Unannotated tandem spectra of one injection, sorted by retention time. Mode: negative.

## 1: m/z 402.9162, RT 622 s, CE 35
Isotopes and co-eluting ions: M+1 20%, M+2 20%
288.9353[100] / 272.9912[3]

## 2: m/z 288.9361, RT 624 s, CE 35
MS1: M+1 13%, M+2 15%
174.9063[100] / 244.9168[28] / 158.9095[9] / 130.9579[2] / 243.1455[1]

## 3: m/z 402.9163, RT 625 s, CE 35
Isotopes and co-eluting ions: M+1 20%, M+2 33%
288.9207[100] / 272.9933[4]

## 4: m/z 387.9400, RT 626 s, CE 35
274.0193[100] / 272.9351[56] / 341.0754[13] / 342.0101[10] / 370.0192[2] / 344.0781[1]

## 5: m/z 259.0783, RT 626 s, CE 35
213.0560[100] / 230.9897[16] / 196.0269[6] / 145.0788[2] / 174.8631[2] / 214.9716[2] / 139.9373[1]

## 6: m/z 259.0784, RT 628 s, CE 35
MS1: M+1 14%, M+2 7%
213.0631[100] / 231.0020[20] / 174.9678[5] / 196.0511[4] / 140.0100[2] / 145.1000[1]

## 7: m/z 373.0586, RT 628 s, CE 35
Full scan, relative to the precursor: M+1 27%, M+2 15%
158.9901[100] / 288.9877[52] / 259.1733[28] / 327.1320[19] / 304.9394[12] / 329.0692[8] / 114.9506[5] / 355.1367[5] / 309.2809[3] / 292.9106[2] / 269.9722[2] / 236.0770[2] / 281.1183[2] / 301.2133[2] / 344.8922[2] / 283.9613[1]

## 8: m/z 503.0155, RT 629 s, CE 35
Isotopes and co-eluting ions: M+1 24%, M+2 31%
289.0035[100] / 388.9968[27] / 418.9164[18] / 273.1007[15] / 456.9303[10] / 245.0121[4] / 305.1747[4] / 389.9221[4] / 373.3139[4] / 174.8343[4] / 386.9431[3] / 287.0562[2] / 387.8672[2] / 256.9334[2] / 215.0426[2] / 458.7586[2] / 320.8452[1] / 431.0063[1] / 485.0455[1] / 178.9029[1] / 275.0087[1]

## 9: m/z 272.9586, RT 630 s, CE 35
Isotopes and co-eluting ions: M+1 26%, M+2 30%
160.9909[100] / 158.9582[100] / 229.0840[63] / 230.9063[47] / 190.8414[38] / 247.0246[18] / 159.8892[15] / 145.0398[14] / 155.9465[12] / 116.9414[6] / 211.8339[6] / 183.1065[5] / 256.1263[5] / 201.0843[5] / 115.0503[4] / 230.1559[4] / 227.1160[4] / 173.8648[4] / 218.9078[3] / 202.8989[2] / 224.9373[2] / 228.0434[2] / 257.0406[2]

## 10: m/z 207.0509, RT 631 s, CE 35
161.0333[100] / 162.9958[16] / 188.9440[2]

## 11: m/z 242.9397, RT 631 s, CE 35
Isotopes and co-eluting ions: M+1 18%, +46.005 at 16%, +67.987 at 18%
158.9103[100] / 174.8977[7]

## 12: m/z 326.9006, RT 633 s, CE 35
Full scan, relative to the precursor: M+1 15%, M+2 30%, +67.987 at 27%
242.9133[100] / 259.1598[7] / 159.0058[4]

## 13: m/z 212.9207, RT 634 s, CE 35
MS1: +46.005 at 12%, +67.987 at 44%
128.8430[100] / 145.0724[2] / 160.9722[2]

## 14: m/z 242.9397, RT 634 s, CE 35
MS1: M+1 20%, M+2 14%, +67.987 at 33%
158.9136[100] / 174.8892[6]

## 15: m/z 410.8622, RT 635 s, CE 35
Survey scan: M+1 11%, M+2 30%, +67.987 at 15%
326.7357[100] / 242.9008[16] / 158.9928[2]

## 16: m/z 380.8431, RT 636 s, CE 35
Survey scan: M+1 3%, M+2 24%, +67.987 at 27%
296.7929[100] / 128.9209[5] / 212.9959[5]

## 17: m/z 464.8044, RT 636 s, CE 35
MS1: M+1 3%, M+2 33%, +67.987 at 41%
296.6939[100] / 379.0824[2] / 337.8343[1] / 381.3417[1]

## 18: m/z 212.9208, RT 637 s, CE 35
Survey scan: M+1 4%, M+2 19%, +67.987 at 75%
128.8612[100]

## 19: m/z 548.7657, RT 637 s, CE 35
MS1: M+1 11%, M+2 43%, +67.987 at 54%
464.4786[100] / 296.7365[13] / 212.9225[2] / 379.8865[1]

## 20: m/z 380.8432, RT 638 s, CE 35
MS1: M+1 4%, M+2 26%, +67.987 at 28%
296.6765[100] / 128.9669[6] / 212.8271[6]

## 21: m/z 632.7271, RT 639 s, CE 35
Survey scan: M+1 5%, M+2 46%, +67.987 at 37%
548.4474[100] / 464.5748[79] / 380.6370[25] / 296.8053[4]

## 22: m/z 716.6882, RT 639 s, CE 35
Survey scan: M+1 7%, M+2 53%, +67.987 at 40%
548.5795[100] / 632.5816[57] / 380.7369[33] / 631.8756[31] / 464.4689[15] / 671.9208[12] / 547.5806[11] / 296.7191[8] / 465.2678[5] / 480.0551[2] / 356.9706[1]

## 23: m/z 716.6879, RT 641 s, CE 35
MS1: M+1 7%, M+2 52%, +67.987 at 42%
548.4683[100] / 632.3591[98] / 464.7609[39] / 464.0528[12] / 296.9717[7] / 418.7214[4] / 462.8978[4] / 670.3664[2] / 628.8397[1]

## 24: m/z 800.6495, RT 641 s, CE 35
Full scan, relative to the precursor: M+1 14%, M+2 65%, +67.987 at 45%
716.2482[100] / 632.5219[99] / 548.6201[85] / 464.5698[45] / 548.0146[15] / 631.8082[15] / 296.7603[6] / 630.9506[3] / 714.3770[2]

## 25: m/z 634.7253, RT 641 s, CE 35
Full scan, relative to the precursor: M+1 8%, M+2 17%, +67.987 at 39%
550.3509[100] / 382.8176[43] / 466.4635[33] / 464.6777[16] / 213.0450[3]

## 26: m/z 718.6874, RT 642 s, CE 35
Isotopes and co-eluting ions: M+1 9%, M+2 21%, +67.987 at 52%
550.5706[100] / 634.5087[58] / 464.8128[50] / 632.6921[35] / 549.6518[29] / 548.2491[25] / 466.7076[19] / 630.4149[7] / 588.8931[7] / 380.6880[6]

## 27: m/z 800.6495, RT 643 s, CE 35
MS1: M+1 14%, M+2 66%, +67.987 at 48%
548.4633[100] / 716.2737[87] / 632.4039[82] / 464.5361[34] / 631.7263[9] / 296.8270[6]

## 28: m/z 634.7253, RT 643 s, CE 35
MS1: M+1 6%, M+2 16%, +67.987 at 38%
550.1786[100] / 550.9106[39] / 548.9925[22] / 466.1547[6] / 547.3727[4] / 212.9250[4] / 548.3627[4] / 380.6962[3]

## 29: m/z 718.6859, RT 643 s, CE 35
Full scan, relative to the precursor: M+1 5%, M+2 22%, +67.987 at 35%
633.3989[100] / 550.7784[94] / 547.3268[73] / 382.3851[62] / 674.9543[52] / 632.2409[36] / 634.0856[24] / 466.9181[16] / 634.8883[12] / 296.9081[10] / 464.9373[7]

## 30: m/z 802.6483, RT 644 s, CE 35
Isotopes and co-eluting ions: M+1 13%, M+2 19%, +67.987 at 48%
634.5406[100] / 718.5487[80] / 548.5430[59] / 550.5492[55] / 717.5611[54] / 633.7311[43] / 632.4066[32] / 549.7195[26] / 716.4550[24] / 466.7310[17] / 466.0211[14] / 380.7637[13] / 382.7079[8] / 296.8384[5] / 382.0954[3] / 759.9014[2] / 551.3442[1]

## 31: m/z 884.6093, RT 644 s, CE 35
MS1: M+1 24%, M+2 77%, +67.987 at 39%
716.4332[100] / 800.2124[93] / 632.4651[91] / 548.6080[52] / 799.2595[12] / 715.6659[9] / 380.8532[7] / 380.1371[6] / 547.8598[5] / 631.1413[4] / 296.7815[4] / 840.5677[3] / 837.6389[1] / 686.2407[1] / 825.5293[1]

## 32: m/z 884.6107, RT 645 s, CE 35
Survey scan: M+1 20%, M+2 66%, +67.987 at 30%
800.4252[100] / 632.4478[91] / 716.5892[77] / 548.5616[72] / 715.8616[63] / 799.5762[25] / 380.7145[15] / 714.1995[5] / 798.5287[4] / 585.5637[3] / 712.6884[2] / 753.5244[2] / 630.5479[1]

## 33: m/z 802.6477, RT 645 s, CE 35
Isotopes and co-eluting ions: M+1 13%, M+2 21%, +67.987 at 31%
718.5326[100] / 634.5452[70] / 717.6894[50] / 548.5291[47] / 550.6632[39] / 633.6186[24] / 549.9045[20] / 632.4924[17] / 466.5271[17] / 464.2760[12] / 716.5898[9] / 465.3015[6] / 755.5198[3] / 296.9304[3] / 715.6989[3] / 666.7320[1]

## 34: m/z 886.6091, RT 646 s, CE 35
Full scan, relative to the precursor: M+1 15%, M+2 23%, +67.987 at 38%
802.3278[100] / 718.4325[40] / 801.3549[26] / 634.4742[22] / 717.1176[19] / 550.4816[17] / 800.4481[11] / 548.5328[9] / 466.4178[9] / 632.2602[9] / 716.0953[8] / 633.4100[5] / 799.6507[2] / 648.5715[2] / 839.4891[2] / 766.6030[2] / 464.7880[2] / 818.3992[2] / 463.8686[2] / 297.0084[2] / 714.4411[2] / 784.2505[1] / 382.7779[1] / 803.0164[1]

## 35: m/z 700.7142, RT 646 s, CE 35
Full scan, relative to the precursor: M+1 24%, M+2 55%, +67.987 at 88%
616.6876[100] / 564.8028[39] / 532.8044[12] / 464.7594[11] / 468.9291[9] / 344.9290[6] / 683.6972[5] / 448.3637[4]

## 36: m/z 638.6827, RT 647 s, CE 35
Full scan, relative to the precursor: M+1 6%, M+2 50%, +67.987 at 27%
554.5610[100] / 470.6693[26] / 552.5986[3]

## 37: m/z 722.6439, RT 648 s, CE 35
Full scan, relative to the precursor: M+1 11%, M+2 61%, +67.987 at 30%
586.8372[100] / 638.5634[49] / 450.8016[23] / 636.5848[9] / 554.5900[7] / 704.7368[5] / 624.8859[4] / 658.6696[3] / 676.0572[2]

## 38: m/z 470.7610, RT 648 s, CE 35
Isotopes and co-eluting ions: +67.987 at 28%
386.7117[100] / 302.8990[4]

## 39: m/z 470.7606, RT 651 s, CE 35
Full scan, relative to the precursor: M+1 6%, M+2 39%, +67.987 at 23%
386.7051[100] / 302.8995[4] / 294.8635[2]

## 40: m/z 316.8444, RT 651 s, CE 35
270.8097[100] / 232.8972[13]

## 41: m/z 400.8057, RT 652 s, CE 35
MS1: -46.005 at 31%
310.8812[100] / 265.1244[36] / 138.0447[27] / 170.9395[27] / 317.1201[25] / 246.0866[13] / 356.8278[7]

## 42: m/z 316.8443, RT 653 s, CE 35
270.8649[100] / 232.9767[14]

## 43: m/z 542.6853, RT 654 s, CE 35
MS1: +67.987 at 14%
406.8165[100] / 232.8866[13]

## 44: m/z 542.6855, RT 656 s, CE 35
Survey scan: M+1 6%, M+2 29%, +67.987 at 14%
406.9116[100] / 232.9703[12]

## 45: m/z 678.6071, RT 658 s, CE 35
542.7554[100] / 232.8577[4] / 406.8659[3]

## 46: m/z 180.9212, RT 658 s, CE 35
163.0986[100] / 118.9282[51] / 148.9613[34] / 101.1094[33] / 114.9159[19] / 131.0949[16] / 160.8387[13] / 87.1026[7] / 136.9001[7] / 113.0588[5] / 109.1172[4] / 143.0429[3] / 73.0445[2] / 58.9057[2]

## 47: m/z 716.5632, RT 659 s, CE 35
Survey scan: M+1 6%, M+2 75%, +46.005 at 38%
580.7198[100] / 444.8384[2]

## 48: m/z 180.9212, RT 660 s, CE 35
163.1277[100] / 118.8619[50] / 115.0572[43] / 112.9181[40] / 100.8722[27] / 88.9861[26] / 85.0396[18] / 131.0049[15] / 137.1192[13] / 80.0473[8] / 143.1223[7] / 82.9736[5] / 86.9883[3] / 154.1559[3]

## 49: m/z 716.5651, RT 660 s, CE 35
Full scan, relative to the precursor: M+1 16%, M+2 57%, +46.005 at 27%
580.7132[100] / 444.8355[2] / 632.6293[2]

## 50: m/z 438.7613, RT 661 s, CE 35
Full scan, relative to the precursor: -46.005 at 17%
354.8454[100] / 353.8812[30] / 284.2899[21] / 302.2558[19] / 263.0256[11] / 420.3406[10] / 271.0273[8] / 280.7544[4] / 366.7172[3] / 392.8495[3] / 277.0688[2]

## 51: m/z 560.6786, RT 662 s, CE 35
476.7278[100] / 392.9099[2]

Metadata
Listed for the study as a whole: Petroselinum crispum, blank sample
Instrument: LTQ-FT (Thermo Fisher Scientific)
Sample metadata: cultivar: Paramount; organism: Petroselinum crispum; tissue: shoot; treatment: cultivation shelf grown
Title: LC-MS analysis of parsley
